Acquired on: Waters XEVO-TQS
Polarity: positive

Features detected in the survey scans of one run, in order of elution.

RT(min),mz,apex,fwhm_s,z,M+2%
11.34,500.429,9.8e5,32,-,-
11.34,527.440,8.9e5,22,-,-
11.34,457.159,8.7e5,89,-,-
11.34,432.196,6.7e5,32,-,-
11.39,231.146,2.9e6,152,-,-
11.39,167.202,1.7e6,13,-,-
11.39,430.212,1.7e6,85,-,-
11.39,166.562,1.6e6,35,-,-
11.39,507.406,1.2e6,130,-,-
11.39,430.468,1.2e6,41,-,-
11.39,430.404,1.1e6,22,-,-
11.39,456.711,1.1e6,35,-,-
11.39,507.278,7.9e5,16,-,-
11.39,190.565,7.4e5,28,-,-
11.39,489.931,7.3e5,38,-,-
11.39,544.787,6.8e5,25,-,-
11.45,422.723,1.3e6,16,-,-
11.45,528.144,1.1e6,19,-,-
11.45,508.110,1.1e6,25,-,-
11.45,505.805,9.1e5,22,-,-
11.45,456.839,9.0e5,19,-,-
11.45,493.900,6.8e5,22,-,-
11.50,230.506,2.5e6,95,-,-
11.50,429.572,2.0e6,22,-,-
11.50,118.363,1.9e6,28,-,-
11.50,422.659,9.0e5,25,-,-
11.50,537.106,7.8e5,63,-,-
11.50,467.016,7.5e5,35,-,-
11.55,430.340,1.6e6,82,-,-
11.55,528.208,1.6e6,35,-,-
11.55,117.531,1.2e6,111,-,-
11.55,491.084,9.6e5,32,-,-
11.55,385.534,9.2e5,35,-,-
11.55,598.938,7.6e5,66,-,-
11.55,395.967,6.5e5,28,-,-
11.60,407.809,8.6e5,22,-,-
11.60,563.669,8.5e5,85,-,-
11.60,599.130,8.3e5,47,-,-
11.66,190.629,1.7e6,25,-,-
11.66,395.455,1.6e6,19,-,-
